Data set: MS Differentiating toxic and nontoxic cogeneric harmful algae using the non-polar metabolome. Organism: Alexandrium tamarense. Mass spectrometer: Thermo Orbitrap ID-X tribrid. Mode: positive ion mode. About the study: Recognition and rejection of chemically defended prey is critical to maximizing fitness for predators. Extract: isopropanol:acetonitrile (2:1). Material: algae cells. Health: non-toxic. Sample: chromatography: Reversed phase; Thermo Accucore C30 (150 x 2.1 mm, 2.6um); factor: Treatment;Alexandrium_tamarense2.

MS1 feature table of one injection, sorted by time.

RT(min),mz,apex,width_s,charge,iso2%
4.73,749.677,9.4e5,6,1,17
4.73,495.441,7.9e5,5,-,-
4.74,602.481,1.1e6,6,1,-
4.74,987.904,7.1e5,3,1,21
4.75,780.575,2.2e6,5,1,12
4.75,475.460,1.1e6,5,1,-
4.75,647.539,7.4e5,4,1,-
4.75,689.586,6.4e5,4,1,14
4.76,775.693,1.1e6,6,1,14
4.76,1123.909,1.1e6,3,1,32
4.76,497.515,1.0e6,5,1,-
4.76,571.472,6.2e5,2,-,-
4.77,898.656,9.8e5,8,1,20
4.77,777.549,8.2e5,4,1,-
4.77,1063.935,7.2e5,4,1,-
4.78,498.536,3.1e6,5,1,5
4.78,1117.985,2.5e6,3,1,35
4.78,1041.954,2.4e6,3,1,23
4.78,843.755,2.0e6,5,1,19
4.78,526.567,1.1e6,5,1,-
4.78,337.274,1.1e6,4,1,-
4.78,830.651,8.6e5,4,1,-
4.78,709.552,8.2e5,4,-,-
4.78,993.053,6.7e5,4,1,-
4.79,806.591,4.5e6,5,1,11
4.79,772.594,3.1e6,4,1,14
4.79,589.483,2.5e6,5,1,9
4.79,1199.940,2.3e6,4,1,42
4.79,665.514,1.8e6,4,1,13
4.79,1275.971,1.7e6,5,1,51
4.79,703.470,7.0e5,4,1,-
4.79,647.504,6.9e5,4,1,-
4.79,716.583,6.2e5,5,1,-
4.79,1352.003,5.8e5,3,1,44
4.80,634.541,2.4e6,4,1,8
4.80,688.551,2.0e6,4,1,10
4.80,571.472,1.5e6,4,1,-
4.81,313.274,7.4e5,4,-,-
4.81,1203.029,5.6e5,4,1,-
4.82,1115.924,4.9e6,3,1,29
4.82,1344.987,1.6e6,4,1,42
4.82,618.509,1.0e6,6,1,11
4.83,566.598,1.6e6,4,1,-
4.83,1268.956,1.4e6,4,1,46
4.84,479.494,4.4e6,5,1,6
4.84,747.662,3.5e6,6,1,18
4.84,1225.956,1.5e6,4,1,49
4.84,580.614,1.1e6,5,1,-
4.84,915.654,6.7e5,8,-,-
4.84,1301.987,5.8e5,3,1,52
4.85,736.543,3.8e6,5,1,14
4.85,615.498,1.7e6,5,1,-
4.85,1141.940,1.3e6,4,1,31
4.85,597.488,1.0e6,3,1,-
4.85,661.560,9.4e5,6,1,-
4.85,840.587,9.0e5,5,1,-
4.85,1102.849,6.6e5,5,1,55
4.85,1370.958,3.7e6,4,1,51
4.85,1294.972,2.3e6,4,1,45
4.85,722.527,9.2e5,4,1,-
4.85,1398.990,6.1e5,3,1,54
4.85,1273.911,5.6e5,4,1,43
4.86,685.436,2.2e6,6,1,20
4.86,1299.927,1.1e6,4,1,57
4.86,934.677,9.7e5,5,1,-
4.86,721.507,7.1e5,5,1,-
4.87,660.556,2.4e6,6,-,-
4.87,707.491,1.7e6,5,-,-
4.87,1251.971,1.2e6,4,1,38
4.87,173.448,6.6e5,8,-,-
4.87,940.666,6.2e5,14,1,-
4.87,962.708,5.7e5,4,1,-
4.88,808.630,4.6e6,4,1,17
4.88,1004.755,8.7e5,4,1,21
4.88,969.621,6.9e5,13,-,-
4.88,993.701,6.3e5,14,1,-
4.89,813.585,1.2e6,4,1,18
4.90,758.572,4.9e6,4,1,15
4.90,786.603,1.3e6,3,1,15
4.90,763.527,8.7e5,5,-,-
4.91,705.651,5.8e5,4,-,-
4.92,732.556,1.4e6,6,1,-
4.92,989.727,6.6e5,8,1,-
4.94,287.201,8.8e5,4,1,-
4.94,565.423,5.7e5,6,1,-
4.95,1030.771,1.8e6,8,1,-
4.95,960.692,1.8e6,7,1,-
4.95,1044.786,1.2e6,8,1,29
4.95,988.724,9.9e5,8,-,-
4.95,731.666,7.4e5,4,1,-
4.95,588.520,6.0e5,4,1,-
4.96,964.666,1.7e6,17,1,28
4.96,644.525,1.3e6,6,1,10
4.96,1068.786,1.2e6,5,1,26
4.96,1012.724,9.7e5,6,1,25
4.96,778.560,7.9e5,5,1,-
4.96,984.692,2.0e6,5,1,23
4.96,1054.771,1.7e6,5,1,28
4.96,436.342,1.5e6,18,-,-
4.96,1151.940,1.2e6,4,1,40
4.96,413.266,5.5e5,20,1,-
4.97,587.465,4.3e6,4,1,8
4.97,780.575,1.1e6,4,1,8
4.97,547.472,9.7e5,4,1,-
4.98,670.541,6.7e5,6,1,-
4.98,610.541,6.6e5,4,1,-
4.99,479.493,1.9e6,5,1,-
4.99,804.575,1.5e6,5,1,-
5.00,661.480,2.9e6,6,1,10
5.00,747.661,1.4e6,5,1,-
5.00,566.598,1.2e6,6,1,8
5.00,786.646,8.1e5,5,1,22
5.00,789.564,6.4e5,5,1,-
5.01,770.651,4.4e6,4,1,14
5.01,687.496,3.2e6,5,1,9
5.01,580.614,8.3e5,6,1,-
5.01,811.546,7.1e5,5,1,14
5.01,617.550,5.8e5,5,1,-
5.01,945.701,5.5e5,11,-,-
5.02,710.572,2.1e6,5,1,13
5.02,416.373,5.7e5,19,-,-
5.02,924.671,5.5e5,17,1,-
5.03,478.389,1.5e6,19,-,-
5.03,992.697,9.4e5,13,-,-
5.04,900.671,6.3e5,10,-,-
5.04,1002.739,5.9e5,4,1,19
5.07,732.556,1.2e6,6,1,-
5.08,692.619,2.6e6,5,1,11
5.08,706.635,2.0e6,5,1,11
5.08,622.541,1.4e6,4,1,-
5.08,650.572,1.3e6,4,1,11
5.08,944.719,1.1e6,8,1,-
5.08,313.274,8.2e5,5,1,-
5.08,660.556,2.9e6,5,1,-
5.08,1251.971,1.7e6,3,1,36
5.08,615.498,1.7e6,4,-,-
5.08,684.556,1.6e6,9,1,-
5.08,560.467,1.1e6,7,1,-
5.09,967.685,1.9e6,21,-,-
5.09,588.499,1.8e6,8,1,8
5.09,630.546,1.0e6,7,-,-
5.09,971.637,9.4e5,12,1,-
5.09,916.666,9.3e5,19,-,-
5.09,597.488,6.4e5,4,1,-
5.09,944.697,6.2e5,12,-,-
5.09,774.601,5.9e5,4,1,-
5.09,705.468,5.5e5,5,1,-
5.10,1024.724,7.3e5,4,1,27
5.10,928.724,7.2e5,6,-,-
5.10,1052.755,6.4e5,4,1,-
5.12,994.713,1.4e6,10,-,-
5.13,492.405,7.4e5,22,1,-
5.14,1006.770,3.0e6,4,1,27
5.14,936.692,2.7e6,5,1,15
5.14,964.724,2.1e6,4,1,22
5.14,1020.786,2.1e6,4,1,23
5.14,686.572,8.7e5,5,-,-
5.14,941.648,7.3e5,5,1,17
5.15,735.661,2.5e6,5,1,14
5.15,663.496,1.8e6,6,1,11
5.15,800.617,6.3e5,6,1,17
5.16,684.203,4.7e6,4,1,30
5.16,606.546,2.7e6,8,1,10
5.18,703.602,2.3e6,5,1,9
5.18,616.497,2.3e6,5,1,7
5.18,661.555,1.5e6,5,1,-
5.18,717.618,1.3e6,5,1,17
5.18,583.470,1.1e6,8,1,-
5.18,1030.770,7.5e5,5,1,25
5.18,961.696,5.8e5,6,-,-
5.19,784.588,2.6e6,5,1,15
5.19,693.578,1.2e6,4,1,10
5.19,1044.786,5.4e5,4,1,26
5.20,761.677,2.5e6,7,1,14
5.20,960.692,7.9e5,7,-,-
5.20,582.509,6.7e5,6,1,-
5.20,954.739,6.4e5,6,1,22
5.20,952.702,5.5e5,4,1,-
5.21,741.575,1.5e6,4,1,12
5.21,995.716,1.0e6,12,-,-
5.21,991.663,8.2e5,4,1,23
5.21,729.618,6.9e5,4,1,-
5.21,629.523,6.8e5,4,1,-
5.21,687.571,6.7e5,3,1,-
5.22,1056.786,4.0e6,4,1,27
5.22,1070.802,2.8e6,4,1,35
5.22,1014.739,2.8e6,4,1,24
5.22,642.513,7.5e5,7,1,-
5.22,978.718,5.7e5,12,1,-
5.23,655.539,1.6e6,6,1,11
5.23,678.614,1.3e6,7,1,-
5.23,720.661,7.6e5,8,1,-
5.24,624.640,1.4e6,5,1,-
5.24,607.541,1.3e6,6,-,-
5.24,638.656,1.2e6,5,1,14
5.24,582.593,8.6e5,4,-,-
5.24,884.661,7.0e5,5,1,-
5.24,738.625,6.8e5,5,1,-
5.24,1038.739,5.8e5,4,1,25
5.24,567.438,5.7e5,6,1,-
